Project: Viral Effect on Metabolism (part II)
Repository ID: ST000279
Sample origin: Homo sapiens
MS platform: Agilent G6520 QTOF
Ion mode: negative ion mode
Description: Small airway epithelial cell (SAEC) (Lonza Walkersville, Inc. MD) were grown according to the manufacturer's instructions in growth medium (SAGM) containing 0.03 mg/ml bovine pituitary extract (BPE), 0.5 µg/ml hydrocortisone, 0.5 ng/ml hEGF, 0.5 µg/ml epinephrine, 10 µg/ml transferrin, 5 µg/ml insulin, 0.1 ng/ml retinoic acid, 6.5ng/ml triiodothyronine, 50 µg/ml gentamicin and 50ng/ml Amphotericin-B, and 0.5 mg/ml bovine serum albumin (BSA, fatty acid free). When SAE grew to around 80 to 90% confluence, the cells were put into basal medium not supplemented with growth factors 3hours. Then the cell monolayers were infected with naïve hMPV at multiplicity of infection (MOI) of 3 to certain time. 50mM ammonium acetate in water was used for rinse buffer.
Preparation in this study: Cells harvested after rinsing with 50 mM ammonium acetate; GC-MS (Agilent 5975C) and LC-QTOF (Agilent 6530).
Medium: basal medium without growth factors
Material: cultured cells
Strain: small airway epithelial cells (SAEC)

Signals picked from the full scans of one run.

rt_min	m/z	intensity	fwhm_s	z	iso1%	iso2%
0.18	263.102	1.1e3	8	-	-	-
0.21	196.997	1.1e3	10	-	-	-
0.28	248.053	1.7e3	13	-	-	-
0.35	194.059	9.9e2	12	-	-	-
0.36	194.985	1.2e3	19	-	-	-
0.36	186.975	1.1e3	89	-	-	-
0.40	257.044	1.1e3	14	-	-	-
0.41	347.011	1.3e3	84	-	-	-
0.45	365.261	1.1e3	8	-	-	-
0.53	174.958	1.1e3	7	-	-	-
0.55	325.183	1.4e3	42	-	-	-
0.55	334.143	1.1e3	34	-	-	-
0.58	307.011	1.9e3	61	-	-	-
0.58	344.984	1.2e3	12	-	-	-
0.60	165.021	1.2e3	10	-	-	-
0.61	271.015	1.2e3	14	-	-	-
0.63	210.922	1.4e3	11	-	-	-
0.66	248.050	1.6e3	24	-	-	-
0.70	156.953	1.0e3	5	-	-	-
0.73	210.925	1.1e3	6	-	-	-
0.75	262.071	1.3e3	14	-	-	-
0.76	234.048	1.4e3	81	-	-	-
0.81	291.100	1.5e3	41	-	-	-
0.81	257.046	1.2e3	26	-	-	-
0.81	287.101	1.2e3	34	-	-	-
0.83	365.262	1.5e3	11	-	-	-
0.90	262.075	1.5e3	35	-	-	-
0.90	265.148	1.4e3	85	-	-	-
0.91	365.106	1.3e3	9	-	-	-
0.91	293.175	1.0e3	9	-	-	-
0.93	196.994	1.2e3	43	-	-	-
0.96	325.186	1.1e3	5	-	-	-
1.00	263.040	2.3e3	14	-	-	-
1.00	312.987	1.0e3	67	-	-	-
1.01	365.265	1.3e3	53	-	-	-
1.01	287.100	1.2e3	21	-	-	-
1.03	334.140	1.1e3	11	-	-	-
1.03	156.951	1.0e3	10	-	-	-
1.06	352.036	1.0e3	33	-	-	-
1.08	248.052	1.9e3	51	-	-	-
1.10	316.062	1.0e3	44	-	-	-
1.11	174.958	1.2e3	16	-	-	-
1.11	210.923	9.9e2	12	-	-	-
1.13	286.911	1.2e3	53	-	-	-
1.13	447.271	1.1e3	67	-	-	-
1.18	307.008	1.5e3	8	-	-	-
1.21	265.027	1.2e3	80	-	-	-
1.25	280.984	2.8e3	55	-	-	-
1.25	271.013	1.3e3	29	-	-	-
1.25	581.366	1.2e3	58	1	45	-
1.25	276.048	1.1e3	30	-	-	-
1.25	316.062	1.0e3	38	-	-	-
1.26	325.183	1.5e3	45	-	-	-
1.28	165.023	1.3e3	50	-	-	-
1.28	258.921	1.2e3	40	-	-	-
1.33	237.090	1.1e3	50	-	-	-
1.35	344.985	1.4e3	25	-	-	-
1.36	271.084	2.9e3	105	-	-	-
1.36	307.011	1.7e3	19	-	-	-
1.36	174.956	1.3e3	19	-	-	-
1.38	180.991	2.3e3	34	-	-	-
1.41	230.990	3.2e3	50	-	-	-
1.45	261.057	1.8e3	31	-	-	-
1.45	257.044	1.1e3	8	-	-	-
1.46	234.045	1.2e3	9	-	-	-
1.46	210.923	1.1e3	23	-	-	-
1.48	194.986	1.3e3	93	-	-	-
1.48	237.092	1.0e3	11	-	-	-
1.48	451.358	9.9e2	16	-	-	-
1.51	452.338	1.9e3	14	1	45	-
1.51	422.326	1.7e3	15	-	-	-
1.51	482.347	1.1e3	13	-	-	-
1.55	426.286	3.4e3	14	-	-	-
1.55	263.041	2.4e3	37	-	-	-
1.55	280.986	2.1e3	7	-	-	-
1.55	183.007	1.4e3	96	-	-	-
1.55	488.305	9.8e2	9	-	-	-
1.56	651.519	1.3e3	8	1	33	-
1.56	263.097	1.0e3	10	-	-	-
1.58	455.319	1.9e3	15	-	-	-
1.58	194.938	1.6e3	67	-	-	-
1.58	682.587	1.3e3	7	1	52	-
1.58	684.596	1.0e3	7	-	-	-
1.60	234.049	1.2e3	21	-	-	-
1.60	534.305	1.2e3	15	-	-	-
1.60	427.287	1.0e3	16	-	-	-
1.61	444.972	1.6e3	105	-	-	-
1.61	997.013	1.3e3	22	-	-	-
1.61	271.015	1.0e3	8	-	-	-
1.63	205.159	3.0e3	7	-	-	-
1.63	450.357	2.9e3	16	-	-	-
1.63	538.518	2.9e3	6	1	38	-
1.63	336.327	1.6e3	8	-	-	-
1.63	248.057	1.4e3	8	-	-	-
1.63	534.485	1.4e3	5	-	-	-
1.63	212.074	1.1e3	16	-	-	-
1.63	544.448	1.1e3	5	-	-	-
1.63	546.460	1.0e3	5	-	-	-
1.63	354.854	9.8e2	18	-	-	-
1.65	318.903	3.4e3	6	-	-	-
1.65	239.060	3.4e3	8	-	-	-
1.65	223.027	3.3e3	8	1	19	-
1.65	60.994	3.3e3	6	-	-	-
1.65	596.524	3.3e3	6	1	48	-
1.65	242.177	3.2e3	7	-	-	-
1.65	598.537	2.7e3	7	-	-	-
1.65	415.304	2.3e3	5	-	-	-
1.65	430.973	1.7e3	78	-	-	-
1.65	352.855	1.3e3	33	-	-	-
1.65	112.985	1.1e3	31	-	-	-
1.65	297.048	1.0e3	13	-	-	-
1.66	223.029	3.1e3	8	-	-	-
1.66	280.930	2.6e3	6	-	-	-
1.66	316.907	2.5e3	4	-	-	-
1.66	282.929	2.3e3	5	-	-	-
1.66	315.285	1.5e3	4	-	-	-
1.66	373.294	1.4e3	6	-	-	-
1.66	388.815	1.3e3	24	-	-	-
1.66	269.248	1.2e3	24	-	-	-
1.66	194.056	1.2e3	53	-	-	-
1.66	91.022	1.1e3	5	-	-	-
1.68	320.899	1.6e3	6	-	-	-
1.68	236.178	1.2e3	7	-	-	-
1.68	240.061	1.1e3	7	-	-	-
1.70	843.580	1.5e3	9	-	-	-
1.70	803.584	1.2e3	4	-	-	-
1.70	132.996	1.2e3	53	-	-	-
1.70	815.560	1.1e3	7	-	-	-
1.71	673.473	1.2e3	4	-	-	-
1.71	781.568	1.2e3	9	-	-	-
1.71	753.535	1.0e3	12	-	-	-
1.73	448.263	3.6e3	5	-	-	-
1.73	781.472	2.6e3	6	-	-	-
1.73	462.275	2.3e3	13	-	-	-
1.73	564.343	2.1e3	9	-	-	-
1.73	773.465	1.7e3	8	-	-	-
1.73	739.493	1.7e3	13	-	-	-
1.73	565.331	1.6e3	8	-	-	-
1.73	783.449	1.6e3	7	-	-	-
1.73	645.443	1.4e3	8	-	-	-
1.73	758.434	1.3e3	7	-	-	-
1.73	740.499	1.3e3	5	-	-	-
1.73	906.586	1.0e3	14	1	61	-
1.75	734.532	3.4e3	25	-	-	-
1.75	738.504	2.9e3	22	-	-	-
1.75	767.521	2.6e3	6	-	-	-
1.75	377.188	1.8e3	8	-	-	-
1.75	667.418	1.7e3	7	-	-	-
1.75	263.101	1.6e3	12	-	-	-
1.75	633.391	1.5e3	7	-	-	-
1.75	623.363	1.5e3	8	-	-	-
1.75	639.373	1.3e3	17	-	-	-
1.75	504.276	1.2e3	9	-	-	-
1.75	775.434	1.2e3	15	-	-	-
1.75	784.532	1.2e3	5	-	-	-
1.75	566.317	1.1e3	16	-	-	-
1.75	580.341	1.1e3	8	-	-	-
1.75	454.238	1.1e3	5	-	-	-
1.75	826.519	1.0e3	8	-	-	-
1.76	414.253	3.4e3	10	-	-	-
1.76	735.534	3.1e3	22	-	-	-
1.76	418.252	2.9e3	12	-	-	-
1.76	502.249	2.7e3	9	-	-	-
1.76	334.144	2.6e3	8	-	-	-
1.76	463.281	2.5e3	8	1	43	-
1.76	517.283	2.5e3	9	-	-	-
1.76	388.131	2.4e3	9	-	-	-
1.76	361.189	2.0e3	9	-	-	-
1.76	505.275	1.6e3	9	-	-	-
1.76	647.366	1.5e3	11	-	-	-
1.76	545.295	1.4e3	10	-	-	-
1.76	617.465	1.3e3	10	-	-	-
1.76	289.118	1.3e3	8	-	-	-
1.76	798.502	1.2e3	11	-	-	-
1.76	369.103	1.2e3	10	-	-	-
1.76	392.236	1.1e3	11	-	-	-
1.76	528.277	1.1e3	6	-	-	-
1.76	375.198	1.1e3	6	-	-	-
1.76	629.366	1.1e3	5	-	-	-
1.76	468.253	1.1e3	6	-	-	-
1.76	116.999	9.8e2	29	-	-	-
1.76	485.276	9.8e2	14	-	-	-
1.78	475.300	3.4e3	10	-	-	-
1.78	220.065	2.8e3	8	-	-	-
1.78	291.102	2.8e3	8	-	-	-
1.78	592.332	2.5e3	15	1	59	-
1.78	345.090	2.4e3	7	-	-	-
1.78	391.240	2.4e3	10	-	-	-
1.78	262.075	2.1e3	8	-	-	-
1.78	304.170	2.1e3	18	-	-	-
1.78	365.109	2.0e3	7	-	-	-
1.78	471.266	1.9e3	8	-	-	-
1.78	257.047	1.8e3	13	-	-	-
1.78	430.245	1.7e3	11	-	-	-
1.78	192.070	1.7e3	21	-	-	-
1.78	574.311	1.7e3	8	-	-	-
1.78	132.998	1.5e3	7	-	-	-
1.78	497.279	1.5e3	10	-	-	-
1.78	691.357	1.4e3	5	-	-	-
1.78	276.052	1.3e3	5	-	-	-
1.78	542.324	1.3e3	9	-	-	-
1.78	519.291	1.2e3	6	-	-	-
1.78	430.973	1.2e3	9	-	-	-
1.78	194.059	1.2e3	17	-	-	-
1.78	584.350	1.1e3	11	-	-	-
1.78	437.104	1.0e3	4	-	-	-
1.80	663.348	3.6e3	5	1	56	-
1.80	325.020	3.4e3	6	-	-	-
1.80	609.352	3.1e3	22	1	52	-
1.80	274.052	3.0e3	7	-	-	-
1.80	472.253	2.8e3	9	-	-	-
1.80	515.290	2.7e3	9	-	-	-
1.80	275.106	2.6e3	10	-	-	-
1.80	617.357	2.4e3	8	1	50	-
1.80	661.376	2.2e3	8	1	63	-
1.80	531.285	2.0e3	9	-	-	-
1.80	404.234	1.9e3	11	-	-	-
1.80	261.127	1.8e3	17	-	-	-
1.80	457.284	1.8e3	16	-	-	-
1.80	543.303	1.8e3	9	-	-	-
1.80	689.364	1.8e3	4	-	-	-
1.80	486.256	1.7e3	8	-	-	-
1.80	430.249	1.6e3	9	-	-	-
1.80	556.328	1.5e3	19	-	-	-
1.80	490.292	1.5e3	7	-	-	-
1.80	500.263	1.4e3	9	-	-	-
1.80	61.989	1.4e3	7	-	-	-
1.80	317.095	1.4e3	5	-	-	-
1.80	406.247	1.4e3	19	-	-	-
1.80	327.017	1.3e3	4	-	-	-
1.80	477.303	1.3e3	10	-	-	-
1.80	557.316	1.3e3	9	-	-	-
1.80	538.325	1.2e3	18	-	-	-
1.80	261.057	1.2e3	6	-	-	-
1.80	306.150	1.2e3	14	-	-	-
1.80	563.344	1.2e3	5	-	-	-
1.80	318.261	1.0e3	9	-	-	-
1.81	470.255	3.6e3	8	-	-	-
1.81	591.335	3.4e3	20	-	-	-
1.81	635.360	3.3e3	17	1	47	-
1.81	513.291	2.5e3	8	-	-	-
1.81	494.300	1.8e3	12	-	-	-
1.81	457.278	1.5e3	8	-	-	-
1.81	495.282	1.5e3	8	-	-	-
1.81	501.274	1.4e3	15	-	-	-
1.81	603.348	1.4e3	18	-	-	-
1.81	499.281	1.3e3	6	-	-	-
1.81	518.285	1.3e3	9	-	-	-
1.81	600.377	1.2e3	18	-	-	-
1.81	548.293	1.0e3	8	-	-	-
1.83	204.913	3.3e3	11	-	-	-
1.83	495.275	1.3e3	8	-	-	-
1.83	318.144	1.3e3	8	-	-	-
1.85	188.939	3.6e3	12	-	-	-
1.85	752.541	1.9e3	24	-	-	-
1.85	693.445	1.5e3	14	-	-	-
1.85	419.258	1.3e3	14	-	-	-
1.85	134.974	1.1e3	18	-	-	-
1.86	767.528	2.4e3	17	1	57	-
1.86	667.427	1.4e3	14	1	63	-
1.86	784.546	1.1e3	9	-	-	-
1.88	510.487	1.8e3	17	-	-	-
1.88	420.259	1.3e3	5	-	-	-
1.88	582.884	1.1e3	11	-	-	-
1.90	534.487	3.2e3	16	-	-	-
1.90	848.605	2.6e3	18	-	-	-
1.90	450.320	1.5e3	14	-	-	-
1.90	584.876	1.0e3	5	-	-	-
1.91	780.571	2.8e3	18	-	-	-
1.91	463.298	2.8e3	8	-	-	-
1.91	843.595	2.3e3	17	-	-	-
1.91	364.236	1.8e3	17	-	-	-
1.91	309.256	1.6e3	7	-	-	-
1.91	832.604	1.4e3	7	-	-	-
1.91	496.864	1.1e3	15	-	-	-
1.93	449.289	3.6e3	18	-	-	-
1.93	435.283	3.4e3	15	-	-	-
1.93	599.377	2.7e3	19	-	-	-
1.93	365.226	2.0e3	8	-	-	-
1.93	347.213	1.9e3	14	-	-	-
1.93	760.551	1.8e3	23	-	-	-
1.93	537.338	1.5e3	12	-	-	-
1.93	96.970	1.4e3	6	-	-	-
1.93	748.538	1.3e3	27	-	-	-
1.93	433.870	1.3e3	15	-	-	-
1.93	739.510	1.2e3	11	-	-	-
1.93	621.361	1.1e3	10	-	-	-
1.93	871.658	1.1e3	6	-	-	-
1.93	554.332	1.1e3	12	-	-	-
1.95	625.502	3.5e3	15	1	40	-
1.95	653.532	3.4e3	16	1	53	-
1.95	91.023	2.9e3	13	-	-	-
1.95	583.348	2.2e3	21	-	-	-
1.95	623.488	1.9e3	15	1	52	-
1.95	511.321	1.8e3	6	-	-	-
1.95	644.596	1.6e3	21	1	65	-
1.95	375.307	1.6e3	21	-	-	-
1.95	781.561	1.2e3	16	-	-	-
1.95	751.552	1.2e3	16	-	-	-
1.95	702.529	1.1e3	13	-	-	-
1.95	490.302	1.1e3	10	-	-	-
1.95	840.573	1.1e3	18	-	-	-
1.95	253.077	1.1e3	6	-	-	-
1.95	407.052	1.1e3	20	-	-	-
1.95	436.280	1.1e3	9	-	-	-
1.95	754.533	1.0e3	25	-	-	-
1.96	679.551	2.9e3	17	-	-	-
1.96	476.331	2.9e3	13	-	-	-
1.96	224.029	2.8e3	11	-	-	-
1.96	225.027	2.1e3	10	-	-	-
1.96	652.520	1.7e3	15	-	-	-
1.96	795.550	1.6e3	24	1	57	-
1.96	707.628	1.6e3	22	-	-	-
1.96	695.313	1.6e3	11	-	-	-
1.96	870.623	1.4e3	16	-	-	-
1.96	570.484	1.4e3	21	-	-	-
1.96	399.312	1.4e3	14	-	-	-
1.96	535.492	1.3e3	17	-	-	-
1.96	568.494	1.3e3	13	-	-	-
1.96	322.897	1.2e3	19	-	-	-
1.96	810.676	1.2e3	17	-	-	-
1.96	669.443	1.2e3	10	-	-	-
1.96	826.539	1.2e3	8	-	-	-
1.96	657.479	1.1e3	11	-	-	-
1.96	833.595	1.0e3	12	-	-	-
1.96	520.875	1.0e3	11	-	-	-
1.96	445.362	1.0e3	17	-	-	-
1.96	605.192	1.0e3	7	-	-	-
1.96	546.456	9.8e2	15	-	-	-
1.98	242.176	3.3e3	20	-	-	-
1.98	434.864	3.1e3	16	-	-	-
1.98	759.566	2.8e3	17	-	-	-
1.98	616.469	2.7e3	13	1	45	-
1.98	284.925	2.3e3	18	-	-	-
1.98	774.554	1.5e3	16	1	63	-
1.98	681.571	1.4e3	6	-	-	-
1.98	808.609	1.4e3	13	-	-	-
1.98	477.341	1.4e3	9	-	-	-
1.98	649.629	1.4e3	10	-	-	-
1.98	782.552	1.3e3	19	-	-	-
1.98	873.668	1.2e3	9	-	-	-
1.98	620.595	1.2e3	31	-	-	-
2.00	802.584	3.5e3	18	1	52	-
2.00	239.237	3.3e3	20	-	-	-
2.00	814.558	2.9e3	17	-	-	-
2.00	758.567	2.4e3	20	-	-	-
2.00	647.615	2.3e3	17	-	-	-
2.00	708.644	2.3e3	21	1	49	41
2.00	700.537	2.1e3	17	-	-	-
2.00	594.508	2.1e3	15	-	-	-
2.00	343.320	2.1e3	19	-	-	-
2.00	680.572	1.8e3	16	-	-	-
2.00	733.543	1.7e3	21	-	-	-
2.00	390.323	1.5e3	15	-	-	-
2.00	673.477	1.3e3	21	-	-	-
2.00	740.506	1.3e3	12	-	-	-
2.00	872.646	1.3e3	10	-	-	-
2.00	313.269	1.2e3	9	-	-	-
2.00	714.531	1.2e3	16	-	-	-
2.00	687.542	1.1e3	6	-	-	-
2.00	657.488	1.1e3	12	-	-	-
2.00	387.290	1.0e3	14	-	-	-
2.00	627.513	1.0e3	12	-	-	-
2.00	363.260	1.0e3	12	-	-	-
2.01	651.519	3.4e3	17	-	-	-
2.01	389.321	3.3e3	21	-	-	-
2.01	415.305	3.0e3	19	-	-	-
2.01	699.524	2.9e3	18	-	-	-
2.01	750.548	2.6e3	16	-	-	-
2.01	401.321	2.5e3	18	1	38	-
2.01	834.589	2.1e3	11	1	47	-
2.01	508.472	2.1e3	16	1	43	-
2.01	316.292	2.0e3	17	-	-	-
2.01	254.219	1.6e3	22	-	-	-
2.01	669.451	1.3e3	12	-	-	-
2.01	403.135	1.3e3	5	-	-	-
2.01	726.517	1.3e3	18	1	64	107
2.01	618.478	1.2e3	22	-	-	-
2.03	503.160	3.6e3	18	1	23	-
2.03	648.627	3.3e3	29	1	45	-
2.03	706.631	3.1e3	19	-	-	-
2.03	373.293	3.0e3	20	-	-	-
2.03	682.589	2.2e3	32	1	63	97
2.03	508.879	1.7e3	16	-	-	-
2.03	742.537	1.4e3	19	-	-	-
2.03	459.380	1.4e3	11	-	-	-
2.03	489.894	1.3e3	8	-	-	-
2.03	831.611	1.1e3	9	-	-	-
2.03	734.657	1.1e3	18	-	-	-
2.03	744.565	1.0e3	6	-	-	-
2.05	573.482	2.7e3	18	-	-	-
2.05	75.009	2.3e3	16	-	-	-
2.05	707.212	1.8e3	16	-	-	-
2.05	342.296	1.7e3	18	-	-	-
2.05	247.060	1.3e3	10	-	-	-
2.05	643.436	1.2e3	15	-	-	-
2.05	265.253	1.1e3	17	-	-	-
2.05	387.295	1.1e3	11	-	-	-
2.05	439.082	1.1e3	12	-	-	-
2.05	780.030	1.0e3	25	-	-	-
